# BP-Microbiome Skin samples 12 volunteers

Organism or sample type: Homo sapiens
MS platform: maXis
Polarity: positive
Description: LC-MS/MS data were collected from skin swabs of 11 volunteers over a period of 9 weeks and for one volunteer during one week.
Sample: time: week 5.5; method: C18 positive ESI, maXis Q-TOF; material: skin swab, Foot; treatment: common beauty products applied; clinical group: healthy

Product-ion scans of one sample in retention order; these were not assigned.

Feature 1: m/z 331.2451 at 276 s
85.0642 42
91.0287 53
125.0936 29
149.0600 100
150.0689 39
155.1052 53
161.0208 37
167.1165 32
173.1214 43
181.1161 29
191.1035 40
223.1992 29
235.1701 43
249.1797 28
250.9370 37
285.1087 42
295.0388 33
295.2184 31
295.2574 39
295.7666 27
312.2080 38
327.9771 47

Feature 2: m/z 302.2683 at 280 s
109.0672 33
110.0993 32
113.0665 35
170.1006 33
183.1821 29
189.1683 55
200.2007 33
219.2079 27
233.1503 29
234.2200 38
236.2335 71
249.2196 53
256.1887 32
264.2181 34
266.2501 100
267.1863 33
267.2444 64
269.1714 33
273.2908 32
284.2617 60
285.2124 41
287.2881 35

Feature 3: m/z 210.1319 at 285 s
123.0497 48
133.0882 44
149.0525 30
154.9442 25
167.1112 47
175.0965 52
181.0865 51
193.0429 57
195.1117 60
200.1082 100
200.1319 72

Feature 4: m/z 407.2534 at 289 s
95.0863 38
123.0785 37
129.0465 38
139.0523 81
149.0236 37
194.8149 37
202.1043 31
205.1909 35
231.0574 29
239.1530 36
250.1535 26
273.0377 36
286.1839 32
289.0631 30
292.9460 37
362.0222 36
371.2260 28
379.8243 29
389.8897 25
405.2568 31
405.3528 28
407.2498 100

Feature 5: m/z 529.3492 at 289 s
87.0448 12
122.0705 13
123.1182 10
127.0803 14
132.1154 13
133.0883 15
201.1615 13
245.0765 12
251.1607 10
259.1595 13
313.2275 12
368.8589 10
385.1663 12
403.0387 13
441.0928 10
449.2424 12
450.1235 13
458.2791 10
470.2294 13
479.3170 14
497.3186 18
529.3491 100

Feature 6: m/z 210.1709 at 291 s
84.0789 30
100.1016 33
101.1026 21
115.0749 21
117.0925 30
139.1319 28
149.0584 100
165.1436 27
169.9554 23
176.1082 43
192.0500 33
193.0017 20
195.1202 21

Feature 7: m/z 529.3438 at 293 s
89.0556 22
124.1305 24
125.0958 30
133.0860 22
161.0940 22
167.1088 24
175.0992 25
197.1219 24
226.0834 22
239.0946 22
243.1477 25
249.1107 24
252.8459 22
284.8503 24
308.1921 29
309.1945 22
385.0102 25
418.9491 23
447.3105 25
493.3234 23
515.8372 24
529.3497 100

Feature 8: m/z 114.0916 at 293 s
87.0429 20
114.0922 100

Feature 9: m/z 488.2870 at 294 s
113.0622 56
134.0925 52
135.1188 43
151.1106 45
169.0909 39
183.0960 45
191.1063 38
228.1306 100
229.1396 41
244.9086 40
256.1537 41
311.2639 40
315.1762 34
391.2217 48
419.1405 37
446.8651 47
451.1364 49
454.3384 41
455.2966 42
455.3475 37
467.7369 35
469.2989 41

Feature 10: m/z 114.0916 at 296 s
96.0854 16
114.0929 100

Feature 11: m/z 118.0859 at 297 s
117.0646 17
117.9762 20
118.0496 20
118.0858 100

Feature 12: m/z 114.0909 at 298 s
94.0443 33
114.0921 100

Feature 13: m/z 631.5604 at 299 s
143.1682 6
149.1085 6
189.9291 7
217.1289 6
248.2442 7
250.2513 5
269.2634 7
278.2657 9
280.2615 37
280.3150 6
281.2643 13
285.2061 5
311.1902 9
316.2859 100
317.2891 29
318.2896 11
319.1840 6
448.3117 6
476.2840 6
493.2396 7
581.3054 7
614.3645 6

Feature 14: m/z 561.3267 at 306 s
97.1013 38
175.0986 34
190.0744 35
211.1596 37
227.1252 77
231.1300 36
245.1397 34
245.1855 44
277.2188 38
278.1563 53
279.9861 40
369.2209 46
369.2417 67
373.2230 72
388.2350 34
401.2166 37
402.2193 67
507.3077 37
526.3048 37
526.7576 34
543.3246 100
544.3401 37

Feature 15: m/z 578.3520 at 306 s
139.0757 32
159.0868 31
171.1018 38
189.1129 100
199.1272 39
213.1153 49
214.9608 42
227.1282 56
257.0899 32
271.1588 31
296.9371 34
373.2210 92
374.2273 32
387.2339 62
401.2188 69
406.7429 36
414.8819 43
415.2316 47
525.3122 62
543.3126 99
544.3229 84
561.3312 62

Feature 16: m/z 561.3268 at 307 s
111.0777 51
127.0736 42
135.1188 45
139.0781 41
155.8713 44
157.0923 59
167.1012 42
189.1109 59
195.2119 54
213.1083 46
227.1288 100
231.1197 49
265.1495 43
308.0107 56
355.2065 62
369.2311 51
373.2211 43
426.7160 41
477.0480 48
497.2744 50
516.2799 45
525.3944 54

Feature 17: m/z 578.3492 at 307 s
133.0631 46
171.0950 54
175.0966 50
177.0592 100
184.1034 52
195.0981 48
206.1260 53
213.1083 56
214.1107 57
239.1808 46
241.0013 69
245.1374 55
274.1328 53
275.1639 49
369.2371 54
387.2604 64
391.2532 54
430.2714 45
480.2795 45
525.2997 68
543.3128 82
562.3246 81

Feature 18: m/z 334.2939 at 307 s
149.0608 52
150.0641 30
156.9528 25
167.0703 26
220.9538 26
223.0984 28
223.1785 33
245.2198 28
251.2359 40
254.2451 32
263.2334 26
266.0924 32
271.1850 39
288.1277 28
292.1437 47
298.2712 47
301.2139 29
315.9285 29
316.2901 24
316.9858 24
322.9956 33
334.2907 100

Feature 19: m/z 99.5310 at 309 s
88.0194 75
88.5218 76
97.0288 100
99.5297 87

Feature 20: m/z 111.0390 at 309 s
79.0171 80
88.0231 42
97.0279 44
99.0113 100
111.0421 53

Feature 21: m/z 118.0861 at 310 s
107.5177 44
118.0857 100

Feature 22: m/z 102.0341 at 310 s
79.0189 54
82.0245 46
88.0219 100
97.0279 53
98.0340 14

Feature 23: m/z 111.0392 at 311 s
87.0021 85
99.0127 93
108.0212 100

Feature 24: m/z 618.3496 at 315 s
132.0674 44
153.0964 44
177.0882 44
245.1387 40
263.9562 41
283.1282 41
311.1410 42
321.1010 41
330.2996 46
331.1709 44
331.2975 43
352.2901 44
397.2209 99
414.2130 44
432.2377 42
561.1933 44
583.3006 100
584.4007 41
585.3526 52
590.8050 59
611.2344 50
615.2909 41

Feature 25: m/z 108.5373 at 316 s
97.5122 45
98.5125 100
98.5325 55

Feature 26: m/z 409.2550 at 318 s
99.0443 44
111.1342 39
186.8948 19
225.1250 28
231.0907 44
257.0484 31
284.1194 11
291.0878 49
321.9531 50
323.8821 39
341.2568 37
355.2983 32
356.2545 18
365.2938 44
372.2762 29
372.9976 24
374.2426 36
395.2939 38
398.9504 24
407.1960 52
407.2592 25
409.2568 100

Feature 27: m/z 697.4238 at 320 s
119.0908 25
123.1203 32
184.0736 23
185.0972 24
191.1502 23
220.1004 23
267.0984 26
285.0079 28
292.1910 27
314.9679 24
403.3300 23
410.3430 23
447.2935 27
463.3230 23
509.3168 24
553.2721 26
587.2589 25
609.3535 28
625.3220 24
677.2966 23
695.4084 27
697.4258 100

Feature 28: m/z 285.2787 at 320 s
80.9478 15
83.0485 19
85.0990 22
93.0675 17
98.0950 10
109.0650 17
149.0259 20
171.1079 20
179.1789 20
197.1829 16
238.2459 42
239.1376 11
240.2394 17
241.2388 12
243.2437 12
251.1952 18
251.2645 11
256.0835 16
267.1894 11
268.2655 100
269.2079 19
269.2666 15

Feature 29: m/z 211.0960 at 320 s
135.1141 42
149.0613 100
150.0567 32
167.0908 36
188.0025 44

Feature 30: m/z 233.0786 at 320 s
107.9695 87
175.0334 67
192.9353 100
215.1240 76
222.1165 80

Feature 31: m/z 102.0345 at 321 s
97.0288 100

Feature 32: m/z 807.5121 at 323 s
227.1249 6
268.2623 7
270.2169 8
285.1961 7
290.2440 24
299.3021 10
335.3077 17
336.2935 7
363.2299 8
364.2271 8
393.3083 100
394.3090 20
395.3071 10
397.2608 9
423.7767 8
437.1923 10
438.1888 12
475.2607 8
481.0117 6
622.0706 10
721.0599 7
765.3047 7

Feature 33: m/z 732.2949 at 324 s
125.0936 52
137.0552 49
145.1229 53
149.0964 40
177.0532 100
178.0578 80
209.1510 41
215.0862 67
252.8238 42
278.1066 48
357.2007 42
393.3044 42
394.3025 45
451.0435 43
486.2403 44
506.3212 47
507.3704 53
543.3619 41
621.1139 45
647.1844 61
685.4410 52
695.3865 41

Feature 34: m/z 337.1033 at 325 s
85.0642 38
166.9341 20
208.0656 57
245.1076 25
249.0636 41
274.2478 9
275.1968 29
301.1793 29
319.2052 21
319.2798 32
335.2172 54
335.2716 49
337.1005 100

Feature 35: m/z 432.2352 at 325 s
117.0710 77
118.0755 84
119.0883 100
135.0055 71
141.1346 56
184.1303 80
187.1530 66
209.1451 97
213.1140 81
235.1701 80
275.9393 61
279.1153 46
319.2230 53
325.1355 67
349.1572 21
361.1641 54
371.0344 47
387.2055 83
388.2506 37
397.2765 66
417.2599 87

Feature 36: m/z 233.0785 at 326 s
77.0049 5
196.8958 32
207.0517 47
233.0768 100

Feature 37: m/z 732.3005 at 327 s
117.0302 24
140.0722 24
145.0295 24
146.0367 22
149.0600 22
177.0540 100
178.0658 22
178.0923 29
203.1010 24
239.0577 25
260.0692 30
329.3069 22
335.0496 27
348.8824 24
387.2094 21
391.2058 25
393.2610 25
528.3465 27
553.3564 28
635.2526 25
641.2858 22
671.3367 23

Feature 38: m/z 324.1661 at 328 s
107.0505 56
115.0685 66
123.1226 60
133.0700 52
147.0836 50
151.0738 100
157.0648 82
160.0536 52
161.0600 60
175.0781 57
176.0825 93
177.0909 52
182.1234 71
185.0935 59
201.0938 57
209.1509 65
211.1740 81
229.1155 54
249.0887 51
285.2665 50
307.1634 51
324.1668 69

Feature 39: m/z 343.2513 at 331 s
95.0494 34
97.1031 42
120.9506 25
135.1163 32
140.0690 32
165.0898 39
190.1071 27
240.2300 49
241.2108 30
242.2524 24
261.2436 30
278.2887 32
279.2878 35
289.2454 20
301.2204 37
306.2891 26
307.1945 32
307.8289 25
308.2932 100
325.1926 27
327.0198 32
328.2233 25

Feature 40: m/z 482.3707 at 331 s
82.0262 49
113.0621 54
140.0666 40
157.1244 40
211.1623 38
251.1825 46
259.0888 49
265.3240 51
273.1984 49
281.1780 41
310.2648 44
337.1266 39
340.9408 42
364.2076 49
420.3048 42
443.2745 45
465.2374 49
465.3398 49
466.3486 100
479.2900 55
480.2397 39
482.3752 55

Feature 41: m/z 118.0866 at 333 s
87.0039 17
118.0855 100

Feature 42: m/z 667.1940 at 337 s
149.1278 41
193.1231 34
201.1304 37
208.1429 32
209.1520 32
253.2188 38
265.1622 42
273.1788 33
280.1456 46
316.1331 31
337.1037 32
338.1071 53
351.1246 100
352.1238 45
353.0809 72
355.2531 31
373.2354 34
427.2003 32
443.0737 42
551.0250 37
651.4338 32
665.3233 36

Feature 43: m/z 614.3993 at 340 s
118.0842 21
125.0625 20
131.0687 19
163.1442 41
183.0287 18
199.1310 15
223.0567 19
273.1855 17
279.1053 16
282.2793 100
283.2850 27
299.1988 18
300.2896 26
313.1712 15
385.7946 20
425.2385 17
457.7898 16
459.2755 18
579.4232 18
595.3531 17
596.3314 17
612.4246 17

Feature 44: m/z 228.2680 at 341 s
93.0714 36
93.1308 6
105.0298 15
146.1112 13
146.9149 24
147.9335 14
149.0599 16
167.1422 9
212.1139 20
228.2690 100

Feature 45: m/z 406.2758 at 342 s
125.1002 22
160.9401 28
171.1027 23
189.1244 20
201.1451 100
202.1505 23
205.1538 16
227.1301 63
228.1265 16
245.1354 61
246.1361 23
337.0976 19
340.1559 21
340.8712 19
355.1295 18
361.2887 15
368.2786 17
371.1684 15
371.2424 86
372.2465 15
389.2186 20
391.1310 22

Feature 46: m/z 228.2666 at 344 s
82.9488 26
111.1174 27
114.9640 18
122.1012 20
149.0659 20
149.0752 29
175.1149 18
188.9741 18
228.2665 100

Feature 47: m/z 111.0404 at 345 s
88.0231 100
91.0249 40
96.0132 65
97.0268 48
99.0127 34

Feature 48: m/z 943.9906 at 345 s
149.0964 40
227.8955 34
304.1640 44
319.1023 40
353.1694 39
383.2375 34
399.1801 35
404.9727 46
487.3411 46
535.2230 39
545.2542 37
561.1606 33
566.2865 38
615.3208 36
617.8037 44
634.3124 33
643.7701 34
713.4305 38
755.3828 36
834.7991 40
899.0569 34
943.9937 100

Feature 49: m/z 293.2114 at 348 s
95.0999 21
136.0726 61
142.0762 38
147.1199 59
151.1142 100
157.0998 15
222.9500 55
231.1724 61
247.1381 47
275.1475 39
275.1961 57
275.2596 53
277.1958 14

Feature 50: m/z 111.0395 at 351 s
79.0192 100
91.0098 32
96.0113 78
97.0277 93
99.0150 92
100.0400 84

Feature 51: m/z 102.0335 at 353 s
79.0184 48
88.0237 100
97.0307 46

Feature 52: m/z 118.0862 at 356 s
108.0212 14
118.0862 100

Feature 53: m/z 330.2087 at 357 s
91.0534 100
123.1116 53
135.1142 66
149.0578 36
150.0665 67
152.9957 29
182.1235 56
197.1303 50
231.2388 62
268.2596 49
269.2667 51
287.2240 43
292.2252 42
297.2420 71
313.1501 56
313.1827 69
313.3014 45
314.1852 52
328.3553 51

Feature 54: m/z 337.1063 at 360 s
141.1159 96
151.0962 21
169.0782 46
178.0714 63
193.1180 85
235.1583 100
248.0079 50
255.7183 9
277.2027 78
288.1483 85
319.2555 78
319.2839 60

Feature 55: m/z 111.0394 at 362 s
88.0250 66
96.0094 58
97.0288 100
99.0108 69
100.0350 96

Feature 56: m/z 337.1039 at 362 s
107.0873 28
142.9447 36
172.1159 20
176.9534 24
189.1574 18
202.1666 29
268.8722 17
269.1624 23
278.2128 22
319.2551 19
320.3216 27
321.2616 17
335.1662 12
337.0993 100

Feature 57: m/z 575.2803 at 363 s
101.1006 21
181.0868 25
227.1279 18
285.3069 18
295.1859 22
304.2369 24
322.2743 22
357.1456 24
357.2233 21
391.2060 20
403.2145 20
455.3487 18
457.2713 22
467.2426 27
483.3297 26
500.2935 18
519.3470 39
523.3277 19
525.2213 24
538.3644 22
559.3680 20
575.2793 100

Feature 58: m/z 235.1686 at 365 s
179.1093 13
235.1681 100

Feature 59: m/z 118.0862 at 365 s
107.5157 24
118.0848 100

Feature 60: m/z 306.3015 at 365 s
89.0595 33
151.0965 43
189.1629 23
221.0692 23
231.1211 35
259.1117 33
265.1418 54
288.8369 33
289.2818 50
291.2546 100
304.2856 34

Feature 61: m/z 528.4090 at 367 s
99.0839 18
117.0883 18
133.0493 20
133.0858 59
140.1115 27
141.1606 21
175.0913 25
220.1389 23
229.1185 19
229.2161 34
230.2212 23
243.1198 25
335.1843 21
371.2337 23
393.1507 19
395.2386 21
441.3309 20
495.3345 20
510.0112 24
511.3764 28
512.3913 28
528.4105 100

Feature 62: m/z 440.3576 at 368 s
96.9192 36
115.0771 35
133.0838 36
172.0246 32
175.0177 35
178.1136 33
187.0090 30
210.0317 38
288.9247 38
314.8446 40
343.1914 31
355.1860 50
363.2868 31
371.1610 31
373.1591 31
384.1878 36
423.3318 100
424.3395 60
425.3250 32
432.7740 32
438.3043 40
440.3515 60

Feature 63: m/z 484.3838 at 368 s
89.0613 100
133.0884 44
145.1301 37
171.1341 39
178.0924 36
181.1216 44
193.0818 38
227.1266 43
240.1502 39
243.1695 37
273.2383 46
291.0370 39
350.9278 55
353.2405 37
414.2207 51
423.3226 37
433.3076 41
437.2436 48
451.3223 38
467.3529 62
468.3563 46
484.3895 81
